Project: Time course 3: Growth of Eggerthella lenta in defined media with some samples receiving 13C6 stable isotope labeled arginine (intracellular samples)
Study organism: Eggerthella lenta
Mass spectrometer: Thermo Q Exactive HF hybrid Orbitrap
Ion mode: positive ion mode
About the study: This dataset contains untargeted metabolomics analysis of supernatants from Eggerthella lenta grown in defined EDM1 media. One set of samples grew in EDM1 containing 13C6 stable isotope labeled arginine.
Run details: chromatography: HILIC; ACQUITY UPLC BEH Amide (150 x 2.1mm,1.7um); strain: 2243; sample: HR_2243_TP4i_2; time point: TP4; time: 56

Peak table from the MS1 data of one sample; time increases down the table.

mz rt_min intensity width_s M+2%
198.1770 9.43 2.6e5 34 -
196.1561 9.43 9.1e4 16 -
132.1045 9.43 6.5e4 3 -
196.1868 9.43 5.3e4 13 -
60.0558 9.43 5.3e4 20 -
170.1290 9.43 5.2e4 45 -
214.3117 9.43 4.8e4 3 -
97.0397 9.43 4.6e4 14 -
180.1359 9.44 7.4e5 3 -
196.1806 9.44 1.7e5 7 -
231.1302 9.44 6.0e4 6 -
182.1361 9.45 2.1e5 4 -
213.2130 9.45 1.8e5 6 -
301.0984 9.45 1.5e5 4 -
215.1052 9.45 1.1e5 7 -
203.1217 9.45 1.1e5 4 -
106.0498 9.45 8.0e4 8 -
134.1304 9.45 6.8e4 3 -
111.0554 9.45 6.3e4 17 -
183.1433 9.45 6.3e4 3 -
109.0635 9.45 5.9e4 7 -
128.1071 9.45 5.4e4 39 -
195.1228 9.45 5.2e4 12 -
214.1157 9.46 1.5e5 21 -
214.0602 9.46 1.1e5 10 -
132.1147 9.46 9.3e4 4 -
108.0557 9.46 4.7e4 10 -
95.0492 9.47 3.3e5 4 -
214.1122 9.47 2.8e5 8 -
196.1177 9.47 5.6e4 6 -
159.0267 9.47 5.5e4 21 -
220.1704 9.47 5.0e4 17 -
239.1495 9.47 4.4e4 4 -
214.0704 9.48 4.7e5 4 -
120.0809 9.48 4.1e5 35 -
291.9068 9.48 1.4e5 14 -
196.1529 9.48 8.3e4 7 -
370.8397 9.48 7.2e4 3 -
125.9864 9.48 4.8e4 13 -
240.9257 9.48 4.7e4 6 -
172.1335 9.48 4.6e4 9 -
214.1446 9.49 3.4e5 9 -
228.1967 9.49 1.4e5 44 -
217.0980 9.49 8.4e4 46 -
584.3580 9.49 6.2e4 21 -
88.1121 9.49 6.2e4 22 -
195.1236 9.49 5.2e4 12 -
214.0674 9.50 2.7e5 4 -
311.1658 9.51 2.2e5 2 -
312.1692 9.51 1.1e5 2 -
196.1208 9.51 7.3e4 16 -
310.1628 9.51 5.4e4 2 -
127.0727 9.51 5.1e4 3 -
181.1200 9.52 6.7e5 2 -
165.0967 9.52 4.6e5 2 -
180.1357 9.52 4.1e5 2 -
169.0947 9.52 3.9e5 3 -
162.0970 9.52 3.3e5 2 -
164.0935 9.52 2.3e5 2 -
176.1034 9.52 2.1e5 2 -
88.0758 9.52 2.0e5 19 -
136.0619 9.52 1.9e5 15 -
121.0874 9.52 1.8e5 7 -
100.1122 9.52 1.4e5 22 -
122.0812 9.52 1.3e5 2 -
217.0974 9.52 8.8e4 4 -
95.0604 9.52 8.1e4 3 -
159.0764 9.52 6.4e4 2 -
127.0867 9.52 6.2e4 15 -
139.0503 9.52 5.9e4 15 -
150.1127 9.52 5.1e4 14 -
129.1024 9.53 4.7e5 2 -
214.1481 9.53 3.4e5 16 -
179.1237 9.53 3.4e5 3 -
153.1331 9.53 3.4e5 2 -
157.0743 9.53 2.5e5 3 -
148.1100 9.53 1.6e5 2 -
125.0711 9.53 1.1e5 27 -
106.0863 9.53 8.9e4 11 -
214.0292 9.54 2.4e5 11 -
118.0968 9.56 1.8e5 4 -
240.0391 9.56 1.1e5 9 -
92.0892 9.56 9.7e4 3 -
196.2208 9.56 6.8e4 19 -
139.1205 9.57 5.4e5 5 -
270.2040 9.57 4.8e5 4 -
73.0753 9.57 4.1e5 3 -
103.0770 9.57 3.0e5 4 -
137.6565 9.57 2.3e5 4 -
138.5739 9.57 2.2e5 5 -
92.0370 9.57 1.7e5 7 -
395.1795 9.57 1.7e5 6 -
121.4647 9.57 1.6e5 4 -
120.7118 9.57 1.5e5 4 -
493.1568 9.57 1.4e5 6 -
197.1675 9.57 1.0e5 9 -
329.1400 9.57 1.0e5 4 -
136.0218 9.57 8.6e4 4 -
140.9969 9.57 7.0e4 3 -
136.1074 9.58 5.0e5 5 -
137.6593 9.58 4.0e5 3 -
138.5708 9.58 4.0e5 3 -
121.4624 9.58 2.9e5 3 -
122.0938 9.58 2.8e5 5 -
120.7142 9.58 2.1e5 3 -
134.0943 9.58 1.5e5 3 -
76.0306 9.58 1.5e5 5 -
106.0499 9.58 1.3e5 5 -
238.0388 9.58 1.3e5 5 -
91.1052 9.58 1.2e5 3 -
160.0960 9.59 5.3e5 11 -
274.2173 9.59 3.3e5 4 -
427.1176 9.59 1.5e5 7 -
97.0761 9.59 1.4e5 5 -
466.2472 9.59 1.2e5 3 -
233.1220 9.59 7.9e4 49 -
117.0676 9.59 7.8e4 6 -
120.4747 9.59 7.0e4 4 -
75.0757 9.59 6.5e4 4 -
258.0730 9.60 6.0e4 15 -
75.0626 9.60 6.0e4 3 -
101.0895 9.60 5.0e4 4 -
214.1306 9.61 6.8e4 16 -
214.1054 9.62 5.2e5 80 -
138.1039 9.62 5.1e5 5 -
89.0895 9.62 9.4e4 8 -
121.1000 9.62 2.0e5 5 -
138.1092 9.63 4.4e5 6 -
213.2074 9.63 8.2e4 5 -
86.0601 9.64 1.8e5 75 -
196.1801 9.64 1.6e5 5 -
331.1409 9.64 1.1e5 8 -
343.2124 9.64 4.8e4 44 -
282.0581 9.65 8.8e4 4 -
98.9614 9.65 7.4e4 7 -
429.1177 9.65 6.9e4 5 -
462.1471 9.65 4.9e4 6 -
215.1517 9.65 4.5e4 16 -
140.9958 9.66 1.7e5 6 -
184.9857 9.67 6.1e5 14 37
90.0551 9.67 5.0e5 2 -
110.0714 9.67 2.7e5 8 -
143.9591 9.67 2.5e5 10 -
145.9547 9.67 1.4e5 8 -
292.0110 9.67 1.1e5 5 -
290.0104 9.67 8.6e4 8 -
141.9835 9.67 7.9e4 10 -
142.9914 9.67 7.4e4 6 -
116.9720 9.67 7.2e4 11 -
114.9563 9.67 6.2e4 4 -
195.1232 9.67 5.1e4 6 -
139.9880 9.68 1.9e5 14 -
119.0856 9.68 6.0e4 6 -
161.9697 9.68 5.3e4 12 -
210.1352 9.69 1.2e5 4 -
606.3707 9.69 4.8e4 5 -
140.9959 9.70 1.6e5 23 -
214.0600 9.70 1.1e5 10 -
122.0965 9.70 1.1e5 7 -
389.9881 9.70 8.2e4 5 -
198.1351 9.70 5.2e4 10 -
121.1003 9.70 4.9e4 5 -
60.0446 9.71 4.1e5 18 -
196.1606 9.71 2.7e5 47 -
106.0498 9.71 6.6e4 3 -
387.9876 9.72 7.5e4 12 -
78.0422 9.73 5.6e4 4 -
214.0299 9.74 2.8e5 4 -
214.1445 9.74 2.6e5 3 -
197.1673 9.74 7.7e4 9 -
214.0674 9.75 2.5e5 4 -
214.1253 9.75 6.3e4 5 -
215.0769 9.76 4.8e4 5 -
90.0551 9.77 5.4e5 14 -
259.0600 9.77 1.1e5 4 -
119.0856 9.77 6.0e4 6 -
106.0498 9.77 5.7e4 4 -
78.0422 9.78 6.3e4 3 -
218.0844 9.78 4.4e4 23 -
196.1555 9.80 8.6e4 11 -
132.1045 9.80 7.0e4 9 -
198.1960 9.80 6.5e4 7 -
182.1905 9.80 5.5e4 28 -
60.0446 9.81 3.4e5 4 -
196.1800 9.81 1.6e5 11 -
214.0637 9.81 1.6e5 11 -
291.9068 9.81 1.4e5 7 -
370.8399 9.81 7.6e4 6 -
214.9772 9.81 7.3e4 6 -
105.9539 9.81 6.1e4 10 -
375.2764 9.81 5.0e4 4 -
87.0917 9.82 2.9e5 4 -
198.1769 9.82 2.5e5 10 -
105.0448 9.82 2.2e5 35 -
348.8578 9.82 1.1e5 7 -
193.9298 9.82 1.0e5 11 -
196.1876 9.82 5.0e4 8 -
228.2321 9.82 4.7e4 13 -
214.0293 9.83 2.3e5 6 -
142.9482 9.83 1.5e5 6 -
236.9569 9.84 7.5e4 14 -
293.9078 9.84 5.3e4 12 -
215.0765 9.84 4.7e4 4 -
216.0809 9.87 1.3e5 7 -
197.1678 9.87 8.0e4 18 -
158.0194 9.87 5.5e4 13 -
200.0744 9.87 5.5e4 16 -
157.0838 9.87 4.7e4 14 -
610.0972 9.88 5.9e4 3 -
611.0990 9.88 4.8e4 3 -
87.0918 9.89 3.5e5 14 -
164.0935 9.89 1.1e5 4 -
106.0864 9.89 9.4e4 31 -
301.2194 9.89 8.5e4 4 -
106.0499 9.89 6.3e4 4 -
392.9276 9.89 6.1e4 3 -
609.0932 9.89 5.8e4 3 -
490.9048 9.89 5.3e4 3 -
540.3317 9.89 5.2e4 17 -
182.1233 9.90 7.4e5 4 -
263.0133 9.90 5.5e5 4 -
60.0446 9.90 5.4e5 6 -
133.0973 9.90 5.1e5 3 -
137.1108 9.90 3.5e5 3 -
134.0813 9.90 3.3e5 4 -
181.1200 9.90 3.2e5 4 -
88.0758 9.90 2.4e5 10 -
181.1390 9.90 2.1e5 3 -
120.0841 9.90 2.1e5 3 -
165.0967 9.90 2.0e5 4 -
175.1191 9.90 1.9e5 3 -
61.0399 9.90 1.7e5 64 -
244.0414 9.90 1.6e5 4 -
176.1034 9.90 1.6e5 4 -
60.2568 9.90 1.2e5 3 -
122.0813 9.90 1.2e5 4 -
60.2578 9.90 1.1e5 3 -
139.1112 9.90 8.7e4 3 -
159.0765 9.90 7.4e4 4 -
198.1958 9.90 6.8e4 14 -
157.0611 9.90 6.5e4 14 -
196.1195 9.90 6.3e4 26 -
128.1183 9.90 5.8e4 26 -
481.0556 9.90 4.7e4 3 -
300.2158 9.90 4.4e4 3 -
73.0761 9.91 5.3e4 32 -
214.1442 9.92 2.8e5 3 -
86.0601 9.92 2.4e5 9 -
114.0663 9.92 1.8e5 84 -
107.0704 9.92 1.1e5 105 -
231.1303 9.92 6.9e4 8 -
173.1284 9.92 5.5e4 21 -
213.9678 9.92 5.4e4 24 -
215.0356 9.92 5.2e4 19 -
224.0595 9.93 4.6e4 4 -
214.1386 9.95 6.0e4 10 -
137.9834 9.95 4.8e4 3 -
234.9478 9.96 6.2e4 5 -
214.2118 9.96 5.7e4 17 -
75.0999 9.97 1.6e5 4 -
214.1297 9.97 8.4e4 8 -
214.0465 9.97 4.6e4 10 -
214.1122 9.99 2.1e5 9 -
142.9388 9.99 1.1e5 8 -
119.0856 9.99 6.9e4 5 -
121.0876 10.00 5.6e5 11 -
90.0551 10.00 5.2e5 7 -
95.0492 10.00 4.5e5 40 -
214.1462 10.00 3.4e5 4 -
86.0601 10.00 2.0e5 13 -
214.0603 10.00 1.7e5 3 -
214.1226 10.00 1.2e5 9 -
213.9754 10.00 6.8e4 16 -
159.0266 10.00 5.8e4 12 -
106.0499 10.00 5.4e4 5 -
118.0687 10.00 5.1e4 8 -
73.0842 10.00 5.1e4 12 -
120.0809 10.01 3.9e5 51 -
198.1769 10.01 2.8e5 3 -
215.0760 10.01 5.4e4 16 -
195.1225 10.01 4.8e4 34 -
105.0449 10.02 2.2e5 23 -
214.0419 10.02 7.1e4 26 -
150.1127 10.02 4.5e4 14 -
215.0807 10.03 9.5e4 6 -
197.1682 10.03 8.4e4 12 -
348.8581 10.04 7.7e4 12 -
119.0856 10.04 6.4e4 3 -
214.0705 10.05 4.7e5 14 -
70.0653 10.05 2.8e5 10 -
214.1498 10.05 2.6e5 3 -
198.1769 10.05 2.6e5 9 -
88.0758 10.05 2.2e5 7 -
74.0601 10.05 1.9e5 30 -
75.0999 10.05 1.4e5 31 -
291.9069 10.05 1.4e5 20 -
216.0810 10.05 1.3e5 13 -
214.0571 10.05 9.6e4 7 -
139.0503 10.05 6.0e4 32 -
209.0923 10.05 4.9e4 28 -
606.3709 10.05 4.3e4 12 -
60.0446 10.06 5.5e5 12 -
142.0040 10.06 2.1e5 50 -
313.0164 10.06 1.7e5 10 -
214.0494 10.06 8.6e4 7 -
133.0319 10.06 6.5e4 22 -
106.0499 10.06 6.0e4 4 -
181.9883 10.06 4.8e4 12 -
228.2324 10.06 4.6e4 14 -
103.0543 10.06 4.4e4 20 -
196.1783 10.07 1.3e5 7 -
214.1190 10.07 1.1e5 8 -
158.0350 10.07 5.6e4 5 -
215.0347 10.07 4.3e4 4 -
197.1682 10.08 8.5e4 7 -
196.1884 10.08 4.7e4 5 -
151.0355 10.09 1.4e5 34 -
128.0194 10.09 6.7e4 35 -
196.1188 10.09 6.6e4 26 -
200.0743 10.09 4.5e4 14 -
214.0466 10.10 7.8e4 8 -
119.0855 10.10 5.8e4 3 -
216.0734 10.10 5.2e4 4 -
214.1459 10.11 3.7e5 7 -
88.0758 10.11 2.3e5 13 -
214.1334 10.11 7.7e4 8 -
195.1235 10.14 6.0e4 11 -
60.0446 10.15 3.4e5 3 -
142.9482 10.15 1.4e5 26 -
132.1045 10.15 6.1e4 12 -
198.1956 10.17 5.3e4 7 -
87.0918 10.19 3.1e5 8 -
136.0620 10.19 1.9e5 82 -
215.0807 10.19 1.1e5 7 -
106.0500 10.19 6.2e4 9 -
101.1074 10.19 5.9e4 32 -
196.1886 10.19 4.3e4 8 -
90.0551 10.20 5.3e5 5 -
214.0706 10.20 5.1e5 5 -
95.0493 10.20 4.9e5 19 -
214.1125 10.20 3.1e5 3 -
214.0353 10.20 2.8e5 7 -
198.1770 10.20 2.8e5 9 -
214.1500 10.20 2.8e5 5 -
196.1613 10.20 2.6e5 18 -
70.0653 10.20 2.3e5 9 -
86.0602 10.20 2.0e5 13 -
110.0088 10.20 1.6e5 24 -
113.9639 10.20 1.5e5 29 -
214.0569 10.20 1.0e5 5 -
196.1528 10.20 9.1e4 7 -
562.3445 10.20 7.5e4 7 -
159.0267 10.20 5.2e4 9 -
220.1705 10.20 5.0e4 44 -
122.0813 10.20 4.4e4 22 -
272.8630 10.21 5.8e4 8 -
370.8403 10.21 5.6e4 25 -
214.9776 10.22 1.0e5 14 -
214.1259 10.22 7.4e4 8 -
584.8597 10.24 4.6e4 17 -
494.8125 10.25 1.5e5 9 -
215.1046 10.25 1.2e5 9 -
214.2039 10.25 7.0e4 11 -
158.0350 10.26 6.3e4 17 -
213.9682 10.26 4.4e4 10 -
87.0918 10.27 3.0e5 5 -
97.9689 10.27 2.5e5 28 -
78.0423 10.27 6.8e4 17 -
453.7861 10.27 5.1e4 12 -
214.1330 10.28 6.7e4 6 -
70.0653 10.29 2.7e5 7 -
214.1397 10.29 5.5e4 6 -
106.0499 10.29 4.7e4 5 -
60.0446 10.30 3.7e5 5 -
215.0807 10.30 9.7e4 11 -
158.0193 10.30 6.2e4 26 -
159.0266 10.30 5.8e4 5 -
215.0774 10.30 5.7e4 9 -
196.1495 10.30 4.4e4 7 -
214.9717 10.31 2.0e5 14 -
213.2135 10.31 1.8e5 6 -
197.1681 10.31 1.0e5 20 -
196.1561 10.31 8.7e4 11 -
119.0856 10.32 8.2e4 9 -
84.9598 10.34 1.8e5 11 -
232.1145 10.34 5.9e4 13 -
196.1657 10.35 4.1e5 10 -
125.9864 10.35 3.1e5 6 -
231.1110 10.35 1.6e5 10 -
216.0808 10.35 1.2e5 10 -
214.2107 10.35 5.6e4 3 -
215.0351 10.35 5.0e4 32 -
88.0758 10.36 2.1e5 9 -
215.1046 10.36 1.1e5 9 -
214.1345 10.36 5.9e4 22 -
159.0267 10.36 5.8e4 12 -
272.8628 10.36 4.5e4 5 -
90.0551 10.37 5.7e5 11 -
198.1814 10.37 1.7e5 10 -
214.0567 10.37 9.6e4 7 -
